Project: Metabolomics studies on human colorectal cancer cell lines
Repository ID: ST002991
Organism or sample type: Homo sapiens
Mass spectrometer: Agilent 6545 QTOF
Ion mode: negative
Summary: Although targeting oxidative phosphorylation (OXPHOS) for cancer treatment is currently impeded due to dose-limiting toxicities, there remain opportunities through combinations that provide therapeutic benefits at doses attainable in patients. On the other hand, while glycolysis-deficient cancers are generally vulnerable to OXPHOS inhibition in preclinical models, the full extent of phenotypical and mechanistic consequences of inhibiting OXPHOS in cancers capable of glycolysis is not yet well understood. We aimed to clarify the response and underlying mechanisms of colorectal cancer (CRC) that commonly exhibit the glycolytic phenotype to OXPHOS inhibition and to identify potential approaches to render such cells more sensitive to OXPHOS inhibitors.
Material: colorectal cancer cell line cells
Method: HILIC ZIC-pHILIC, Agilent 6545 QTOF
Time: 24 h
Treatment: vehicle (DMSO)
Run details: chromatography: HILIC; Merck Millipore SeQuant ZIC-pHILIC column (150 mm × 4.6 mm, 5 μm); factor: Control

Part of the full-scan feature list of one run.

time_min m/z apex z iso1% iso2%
14.29 418.098 4.1e3 1 30 -
14.31 167.071 5.5e3 1 18 -
14.31 211.061 4.3e3 - - -
14.31 298.913 2.1e3 - - -
14.32 167.087 2.5e3 - - -
14.34 267.050 2.5e3 - - -
14.35 394.998 4.9e3 - - -
14.36 477.731 2.2e3 - - -
14.37 295.002 2.3e3 - - -
14.37 173.045 2.2e3 - - -
14.37 242.102 2.1e3 - - -
14.38 138.018 2.3e3 - - -
14.40 494.994 3.5e3 - - -
14.41 120.053 5.0e3 - - -
14.41 251.120 3.5e3 - - -
14.42 251.101 6.7e3 - - -
14.42 337.926 5.8e3 - - -
14.42 154.048 3.2e3 - - -
14.43 288.020 2.7e3 - - -
14.43 257.936 2.1e3 - - -
14.45 258.940 3.0e3 - - -
14.45 235.025 2.3e3 - - -
14.46 373.104 2.1e3 - - -
14.47 173.081 4.0e3 - - -
14.55 75.019 3.6e3 - - -
14.55 175.073 2.1e3 - - -
14.60 287.071 9.4e3 1 18 -
14.60 317.982 2.5e3 - - -
14.60 252.034 2.2e3 - - -
14.61 75.009 6.7e3 - - -
14.61 335.012 5.9e3 - - -
14.61 333.994 3.7e3 - - -
14.61 315.984 3.2e3 - - -
14.61 132.938 2.9e3 - - -
14.61 309.996 2.5e3 - - -
14.62 111.032 4.7e3 - - -
14.62 117.020 4.4e3 - - -
14.62 189.036 3.0e3 - - -
14.62 220.008 2.2e3 - - -
14.62 130.023 2.2e3 - - -
14.63 345.000 4.1e3 - - -
14.63 137.049 3.7e3 - - -
14.63 386.995 3.0e3 - - -
14.63 279.072 2.2e3 - - -
14.64 435.106 3.2e3 - - -
14.64 1005.009 2.6e3 - - -
14.65 279.053 3.7e3 - - -
14.65 331.001 2.9e3 - - -
14.67 238.007 6.9e3 - - -
14.67 544.992 3.2e3 - - -
14.67 311.188 2.1e3 - - -
14.68 85.041 8.6e3 - - -
14.68 386.972 6.7e3 1 22 42
14.68 258.938 2.8e3 - - -
14.69 317.002 5.2e3 1 24 -
14.69 238.025 3.9e3 - - -
14.69 295.002 2.2e3 - - -
14.70 309.015 6.3e3 - - -
14.71 386.994 3.5e3 - - -
14.72 418.097 3.8e3 - - -
14.72 117.033 2.7e3 - - -
14.73 267.160 2.2e3 - - -
14.73 295.083 2.2e3 - - -
14.75 245.004 2.4e3 - - -
14.76 242.102 2.2e3 - - -
14.78 202.048 6.5e3 - - -
14.78 140.071 2.4e3 - - -
14.79 383.122 4.7e3 - - -
14.79 189.033 3.2e3 - - -
14.79 242.041 2.8e3 - - -
14.80 477.726 2.2e3 - - -
14.81 174.971 3.5e3 - - -
14.81 308.012 2.4e3 - - -
14.82 239.158 3.7e3 - - -
14.84 167.036 3.2e3 - - -
14.84 383.144 2.7e3 - - -
14.84 190.997 2.5e3 - - -
14.84 311.190 2.2e3 - - -
14.85 258.940 3.1e3 - - -
14.85 405.102 2.2e3 - - -
14.85 148.040 2.2e3 - - -
14.87 167.021 6.4e3 - - -
14.89 354.054 8.0e3 - - -
14.89 127.948 2.4e3 - - -
14.90 101.025 4.4e3 - - -
14.90 151.061 3.3e3 - - -
14.90 494.993 3.2e3 - - -
14.90 356.032 2.3e3 - - -
14.90 356.052 2.2e3 - - -
14.90 101.036 2.1e3 - - -
14.91 202.066 4.0e3 - - -
14.93 355.033 4.0e3 - - -
14.93 165.038 2.3e3 - - -
14.94 71.024 7.4e3 - - -
14.95 149.045 7.1e3 - - -
14.95 149.060 3.8e3 - - -
14.95 246.047 3.4e3 - - -
14.96 292.911 2.8e3 - - -
14.96 154.059 2.3e3 - - -
14.97 305.044 3.1e3 - - -
